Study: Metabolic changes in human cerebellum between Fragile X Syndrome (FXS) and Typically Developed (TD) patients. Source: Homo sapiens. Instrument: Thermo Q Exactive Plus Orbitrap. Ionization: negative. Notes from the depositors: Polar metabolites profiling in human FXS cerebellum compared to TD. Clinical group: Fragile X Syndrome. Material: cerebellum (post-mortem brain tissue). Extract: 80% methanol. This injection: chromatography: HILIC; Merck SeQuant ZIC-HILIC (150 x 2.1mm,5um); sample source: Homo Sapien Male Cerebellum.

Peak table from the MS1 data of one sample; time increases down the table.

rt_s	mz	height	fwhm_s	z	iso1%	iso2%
120	240.059	3.6e4	15	-	-	-
120	294.180	2.8e4	13	-	-	-
120	95.979	2.4e4	23	-	-	-
120	436.245	2.2e4	6	-	-	-
120	156.066	2.0e4	45	-	-	-
120	492.181	3.2e4	9	-	-	-
120	311.150	1.9e4	114	-	-	-
121	131.035	1.7e5	6	-	-	-
121	148.051	1.6e5	13	-	-	-
121	150.066	1.2e5	13	-	-	-
121	87.044	1.2e5	28	-	-	-
121	99.019	1.2e5	6	-	-	-
121	122.035	1.1e5	6	-	-	-
121	121.051	1.1e5	6	-	-	-
121	133.051	1.1e5	4	-	-	-
121	107.024	1.0e5	6	-	-	-
121	118.040	9.4e4	13	-	-	-
121	162.066	9.0e4	6	-	-	-
121	223.028	8.9e4	15	-	-	-
121	147.067	7.8e4	10	-	-	-
121	110.035	7.8e4	4	-	-	-
121	121.040	7.7e4	7	-	-	-
121	95.024	7.4e4	6	-	-	-
121	149.046	6.2e4	4	-	-	-
121	241.181	5.8e4	9	-	-	-
121	177.077	5.8e4	12	-	-	-
121	144.056	5.5e4	7	-	-	-
121	172.062	5.5e4	10	-	-	-
121	123.019	5.4e4	6	-	-	-
121	125.035	5.2e4	4	-	-	-
121	198.078	5.2e4	12	-	-	-
121	241.072	4.9e4	6	2	20	-
121	173.046	4.9e4	6	-	-	-
121	202.073	4.7e4	6	-	-	-
121	146.035	4.3e4	4	-	-	-
121	200.173	3.8e4	13	-	-	-
121	166.061	3.4e4	10	-	-	-
121	184.062	3.2e4	6	-	-	-
121	174.078	3.1e4	4	-	-	-
121	130.050	2.7e4	45	-	-	-
121	299.027	2.7e4	14	-	-	-
121	96.055	2.6e4	9	-	-	-
121	213.149	2.5e4	32	-	-	-
121	271.228	2.3e4	16	-	-	-
122	269.140	9.5e4	7	1	16	-
122	115.050	3.2e4	6	-	-	-
122	183.138	2.6e4	15	-	-	-
123	249.150	2.5e4	16	-	-	-
124	207.139	3.2e4	22	-	-	-
124	211.134	2.9e4	9	-	-	-
124	147.027	2.7e4	29	-	-	-
124	243.196	2.5e4	13	-	-	-
125	172.142	3.2e4	29	-	-	-
125	82.953	2.3e4	18	-	-	-
125	161.893	2.2e4	12	-	-	-
127	253.145	1.4e5	6	1	19	-
127	101.060	1.3e5	54	-	-	-
127	111.055	8.0e4	7	-	-	-
127	97.040	5.1e4	7	-	-	-
127	209.154	3.8e4	7	-	-	-
127	153.991	2.1e4	26	-	-	-
127	116.034	2.0e4	6	-	-	-
127	218.969	1.9e4	18	-	-	-
127	188.111	1.9e4	6	-	-	-
127	122.024	1.8e4	6	-	-	-
127	599.321	2.3e4	10	-	-	-
128	209.094	8.7e4	7	-	-	-
128	236.078	5.0e4	6	-	-	-
128	167.037	2.8e4	9	-	-	-
128	690.906	2.3e4	9	1	31	-
128	187.133	2.1e4	7	-	-	-
128	151.039	1.8e4	18	-	-	-
130	149.096	9.4e4	10	1	16	-
130	225.089	5.8e4	4	-	-	-
130	166.040	4.2e4	10	-	-	-
130	161.046	4.0e4	18	-	-	-
130	245.895	3.7e4	16	-	-	-
130	228.089	3.0e4	7	-	-	-
130	173.117	2.9e4	35	-	-	-
130	214.072	2.9e4	9	-	-	-
130	149.009	2.5e4	6	-	-	-
130	243.100	2.4e4	4	-	-	-
130	232.084	2.3e4	4	-	-	-
130	255.100	2.2e4	5	-	-	-
130	177.091	2.1e4	7	-	-	-
130	241.084	2.0e4	9	-	-	-
130	410.162	1.9e4	23	-	-	-
130	226.109	1.9e4	6	-	-	-
131	121.028	1.8e5	56	1	9	-
131	201.906	5.0e4	22	-	-	-
131	244.897	3.0e4	18	-	-	-
131	221.082	2.3e4	6	-	-	-
133	243.899	8.1e4	19	-	-	-
133	169.123	4.0e4	57	-	-	-
133	168.102	2.2e4	28	-	-	-
134	133.065	1.9e4	20	-	-	-
134	111.044	1.9e4	13	-	-	-
134	311.140	1.8e4	9	-	-	-
134	183.138	1.8e4	6	-	-	-
136	220.147	3.8e4	12	-	-	-
136	159.918	2.1e4	12	-	-	-
137	92.024	1.9e5	6	-	-	-
137	82.029	1.8e5	4	-	-	-
137	134.035	1.8e5	6	-	-	-
137	157.051	1.7e5	6	-	-	-
137	150.066	1.7e5	6	-	-	-
137	123.055	1.7e5	6	-	-	-
137	130.040	1.7e5	6	-	-	-
137	163.062	1.7e5	6	-	-	-
137	136.051	1.6e5	6	-	-	-
137	171.067	1.6e5	6	-	-	-
137	186.078	1.6e5	6	-	-	-
137	121.051	1.5e5	6	-	-	-
137	159.067	1.5e5	6	-	-	-
137	133.051	1.5e5	6	-	-	-
137	105.045	1.5e5	6	-	-	-
137	122.035	1.3e5	6	-	-	-
137	118.040	1.3e5	7	-	-	-
137	124.051	1.2e5	6	-	-	-
137	138.066	1.1e5	6	-	-	-
137	162.066	1.0e5	6	-	-	-
137	107.024	1.0e5	6	-	-	-
137	173.082	9.5e4	6	-	-	-
137	198.078	9.2e4	6	-	-	-
137	114.019	8.2e4	7	-	-	-
137	189.078	8.2e4	6	-	-	-
137	213.089	7.9e4	4	-	-	-
137	146.071	7.2e4	6	-	-	-
137	177.077	7.0e4	6	-	-	-
137	125.035	6.9e4	6	-	-	-
137	108.019	6.8e4	6	-	-	-
137	149.046	6.7e4	6	-	-	-
137	161.082	6.5e4	4	-	-	-
137	187.062	6.2e4	6	-	-	-
137	96.055	5.5e4	6	-	-	-
137	135.055	5.2e4	4	-	-	-
137	97.039	5.1e4	6	-	-	-
137	116.024	5.1e4	4	-	-	-
137	161.046	4.8e4	6	-	-	-
137	191.093	4.5e4	4	-	-	-
137	166.061	4.3e4	13	-	-	-
137	243.100	4.2e4	3	-	-	-
137	164.046	4.1e4	6	-	-	-
137	196.062	3.8e4	6	-	-	-
137	119.024	3.5e4	9	-	-	-
137	119.060	3.1e4	4	-	-	-
137	252.101	2.6e4	4	-	-	-
137	277.156	2.2e4	7	-	-	-
137	240.089	2.1e4	5	-	-	-
137	204.913	2.1e4	12	-	-	-
137	132.899	2.0e4	15	-	-	-
137	242.176	1.8e5	7	1	11	-
137	288.620	6.7e4	7	2	29	-
137	374.176	1.9e4	7	1	23	-
139	734.915	1.7e5	12	2	81	-
139	91.021	1.7e5	13	-	-	-
139	82.040	1.4e5	6	-	-	-
139	111.055	9.6e4	4	-	-	-
139	100.039	5.0e4	7	-	-	-
139	771.932	4.3e4	15	2	87	-
139	140.046	4.1e4	6	-	-	-
139	303.139	3.0e4	6	-	-	-
139	115.050	2.8e4	7	-	-	-
139	138.909	2.3e4	18	-	-	-
139	366.134	1.9e4	6	-	-	-
140	159.102	4.0e4	9	-	-	-
140	225.008	3.9e4	8	-	-	-
140	82.953	2.0e4	19	-	-	-
140	118.932	2.0e4	13	-	-	-
140	195.905	1.9e4	22	-	-	-
140	122.966	1.8e4	13	-	-	-
141	175.097	7.3e4	6	-	-	-
141	748.930	3.0e4	12	-	-	-
141	785.948	2.2e4	6	-	-	-
143	112.984	1.5e5	141	-	-	-
143	207.012	9.1e4	7	-	-	-
143	228.160	7.7e4	4	-	-	-
143	145.086	4.2e4	19	-	-	-
143	263.628	3.6e4	6	2	51	-
143	185.027	3.1e4	6	-	-	-
143	243.171	2.6e4	6	-	-	-
143	337.050	2.2e4	9	-	-	-
143	118.903	2.0e4	7	-	-	-
143	152.071	2.0e4	26	-	-	-
144	836.454	1.2e5	6	2	71	-
144	385.052	5.2e4	4	-	-	-
144	850.470	5.0e4	9	2	67	-
145	229.156	5.3e4	6	-	-	-
145	273.146	4.2e4	5	-	-	-
145	336.142	2.0e4	6	-	-	-
146	236.093	1.7e5	4	1	14	-
146	717.694	9.3e4	10	3	116	-
146	125.035	6.7e4	7	-	-	-
146	926.487	6.3e4	9	2	104	-
146	722.353	5.8e4	6	3	101	-
146	102.000	3.8e4	7	-	-	-
146	140.071	3.4e4	22	-	-	-
146	110.024	3.1e4	32	-	-	-
146	940.501	3.0e4	9	-	-	-
146	309.102	3.0e4	3	-	-	-
146	259.130	2.8e4	6	-	-	-
146	732.031	2.7e4	6	-	-	-
146	299.161	2.5e4	9	-	-	-
146	261.125	3.5e4	6	-	-	-
147	157.051	1.8e5	6	-	-	-
147	150.066	1.6e5	6	-	-	-
147	122.035	1.6e5	6	-	-	-
147	82.029	1.5e5	6	-	-	-
147	92.024	1.5e5	6	-	-	-
147	107.024	1.4e5	6	-	-	-
147	175.062	1.2e5	6	-	-	-
147	138.066	9.2e4	6	-	-	-
147	111.055	8.9e4	6	-	-	-
147	227.140	7.6e4	10	-	-	-
147	93.008	7.5e4	6	-	-	-
147	95.024	7.5e4	6	-	-	-
147	108.019	7.0e4	6	-	-	-
147	152.046	5.7e4	4	-	-	-
147	210.078	5.0e4	6	-	-	-
147	225.089	4.5e4	3	-	-	-
147	113.034	4.5e4	9	-	-	-
147	160.051	4.4e4	4	-	-	-
147	150.030	4.3e4	6	-	-	-
147	228.089	4.1e4	3	-	-	-
147	161.082	4.0e4	6	-	-	-
147	164.082	3.9e4	7	-	-	-
147	190.073	3.6e4	4	-	-	-
147	216.089	3.6e4	6	-	-	-
147	127.050	3.6e4	6	-	-	-
147	135.055	3.5e4	4	-	-	-
147	135.067	3.5e4	6	-	-	-
147	119.024	3.1e4	7	-	-	-
147	714.688	3.1e4	6	-	-	-
147	224.094	3.0e4	4	-	-	-
147	229.084	2.2e4	6	-	-	-
147	586.973	2.1e4	7	-	-	-
147	113.023	2.0e4	23	-	-	-
147	255.100	1.9e4	12	-	-	-
149	213.963	1.2e5	12	-	-	-
149	933.504	3.5e4	9	-	-	-
149	199.061	2.2e4	9	-	-	-
149	234.872	2.0e4	22	-	-	-
150	100.984	1.3e5	45	-	-	-
150	90.922	1.2e5	26	-	-	-
150	97.028	2.4e4	6	-	-	-
150	122.024	2.3e4	12	-	-	-
150	170.101	1.8e4	12	-	-	-
151	269.024	2.7e4	15	-	-	-
152	84.008	1.7e5	29	-	-	-
152	240.871	3.6e4	25	-	-	-
152	237.871	2.3e4	22	-	-	-
152	146.060	2.3e4	9	-	-	-
152	239.871	1.8e4	16	-	-	-
153	87.044	1.4e5	54	-	-	-
153	172.991	1.1e5	9	-	-	-
153	94.992	2.0e4	7	-	-	-
153	219.992	1.9e4	6	-	-	-
153	95.979	1.9e4	12	-	-	-
155	143.034	2.9e4	23	-	-	-
155	170.081	2.1e4	22	-	-	-
155	214.898	2.0e4	15	-	-	-
155	138.019	1.8e4	28	-	-	-
156	151.039	2.7e4	26	-	-	-
156	93.000	2.2e4	15	-	-	-
158	134.006	5.4e4	12	-	-	-
158	116.071	1.9e4	10	-	-	-
159	180.033	2.8e4	12	-	-	-
159	72.008	2.8e4	44	-	-	-
159	106.917	2.5e4	22	-	-	-
159	96.976	2.2e4	6	-	-	-
161	173.118	3.4e4	9	-	-	-
161	122.024	2.5e4	22	-	-	-
161	127.050	2.5e4	13	-	-	-
161	82.953	2.5e4	37	-	-	-
161	122.032	2.0e4	15	-	-	-
161	200.173	1.9e4	13	-	-	-
162	204.913	3.5e4	35	-	-	-
163	163.062	1.6e5	9	-	-	-
163	133.051	1.6e5	7	-	-	-
163	150.066	1.5e5	10	-	-	-
163	118.040	1.4e5	7	-	-	-
163	121.051	1.3e5	9	-	-	-
163	107.024	1.2e5	7	-	-	-
163	122.035	1.2e5	6	-	-	-
163	124.051	1.1e5	9	-	-	-
163	144.056	9.5e4	6	-	-	-
163	173.046	9.0e4	6	-	-	-
163	146.071	8.7e4	9	-	-	-
163	213.089	8.4e4	6	-	-	-
163	173.082	7.9e4	9	-	-	-
163	121.040	7.8e4	25	-	-	-
163	214.073	7.0e4	6	-	-	-
163	225.089	6.9e4	5	-	-	-
163	184.062	6.7e4	6	-	-	-
163	161.046	6.0e4	6	-	-	-
163	166.061	5.9e4	9	-	-	-
163	201.077	5.6e4	9	-	-	-
163	164.082	5.5e4	6	-	-	-
163	165.077	5.5e4	7	-	-	-
163	134.071	5.4e4	18	-	-	-
163	108.019	5.3e4	10	-	-	-
163	212.094	5.2e4	6	-	-	-
163	228.089	4.8e4	4	-	-	-
163	96.055	4.6e4	10	-	-	-
163	188.093	4.4e4	6	-	-	-
163	183.067	4.3e4	7	-	-	-
163	243.100	4.2e4	5	-	-	-
163	237.090	4.2e4	5	-	-	-
163	230.105	4.1e4	3	-	-	-
163	151.050	4.1e4	13	-	-	-
163	239.105	4.0e4	5	-	-	-
163	139.050	3.6e4	7	-	-	-
163	224.094	3.6e4	3	-	-	-
163	162.030	3.5e4	4	-	-	-
163	199.062	3.5e4	6	-	-	-
163	241.084	3.5e4	6	-	-	-
163	242.105	3.4e4	5	-	-	-
163	115.050	3.0e4	12	-	-	-
163	176.046	2.9e4	4	-	-	-
163	229.084	2.9e4	4	-	-	-
163	220.065	2.7e4	19	-	-	-
163	226.073	2.7e4	5	-	-	-
163	252.101	2.4e4	4	-	-	-
163	230.068	2.4e4	4	-	-	-
163	249.090	2.1e4	4	-	-	-
163	232.084	2.0e4	4	-	-	-
163	111.044	2.0e4	20	-	-	-
163	259.095	2.0e4	3	-	-	-
163	241.120	1.9e4	4	-	-	-
165	89.013	3.6e4	6	-	-	-
165	251.105	2.7e4	5	-	-	-
165	282.111	2.6e4	3	-	-	-
165	255.100	2.5e4	9	-	-	-
165	227.105	2.4e4	7	-	-	-
165	240.089	2.4e4	5	-	-	-
165	269.116	2.3e4	6	-	-	-
165	223.074	2.0e4	4	-	-	-
165	266.116	1.8e4	9	-	-	-
166	185.117	3.8e4	53	-	-	-
166	93.016	2.7e4	18	-	-	-
168	92.020	2.5e4	15	-	-	-
168	93.000	2.0e4	28	-	-	-
168	150.001	1.9e4	7	-	-	-
169	74.989	2.4e4	38	-	-	-
169	156.066	2.0e4	15	-	-	-
171	122.966	3.3e4	25	-	-	-
171	165.077	3.1e4	9	-	-	-
171	216.089	2.4e4	7	-	-	-
171	140.071	2.3e4	22	-	-	-
171	126.055	2.0e4	9	-	-	-
171	183.102	1.9e4	40	-	-	-
172	82.029	1.4e5	9	-	-	-
172	131.035	8.4e4	7	-	-	-
172	162.066	6.7e4	9	-	-	-
172	138.066	6.6e4	7	-	-	-
172	175.062	5.6e4	9	-	-	-
172	172.062	4.7e4	7	-	-	-
172	198.078	4.6e4	7	-	-	-
172	149.046	4.2e4	7	-	-	-
172	177.078	3.9e4	9	-	-	-
172	164.046	3.3e4	6	-	-	-
172	202.073	3.1e4	9	-	-	-
172	160.051	3.1e4	7	-	-	-
172	108.056	3.0e4	6	-	-	-
172	150.030	3.0e4	7	-	-	-
172	138.030	2.8e4	7	-	-	-
172	152.046	2.8e4	9	-	-	-
172	200.094	2.6e4	7	-	-	-
172	161.082	2.6e4	6	-	-	-
172	132.029	2.4e4	7	-	-	-
172	110.043	2.4e4	6	-	-	-
172	158.072	2.3e4	7	-	-	-
172	116.034	2.1e4	7	-	-	-
174	135.055	2.1e4	9	-	-	-
174	133.059	2.1e4	9	-	-	-
174	100.003	2.1e4	12	-	-	-
177	143.034	2.5e4	28	-	-	-
177	251.032	2.3e4	104	-	-	-
178	243.899	1.3e5	38	-	-	-
178	245.895	5.7e4	32	-	-	-
180	147.027	2.9e4	105	-	-	-
180	168.102	2.9e4	16	-	-	-
180	213.143	2.6e4	29	-	-	-
180	204.124	2.3e4	20	-	-	-
180	99.044	2.1e4	28	-	-	-
180	180.015	1.9e4	18	-	-	-
181	207.139	2.6e4	40	-	-	-
181	113.023	2.1e4	26	-	-	-
182	244.897	5.5e4	38	-	-	-
182	199.097	1.9e4	19	-	-	-
184	136.996	3.3e4	85	-	-	-
184	110.975	3.2e4	50	-	-	-
184	152.071	2.3e4	37	-	-	-
184	132.048	1.8e4	13	-	-	-
185	112.984	1.2e5	211	-	-	-
185	144.056	3.9e4	7	-	-	-
185	200.173	3.0e4	15	-	-	-
185	212.094	2.2e4	6	-	-	-
185	153.991	2.1e4	15	-	-	-
187	134.071	4.1e4	7	-	-	-
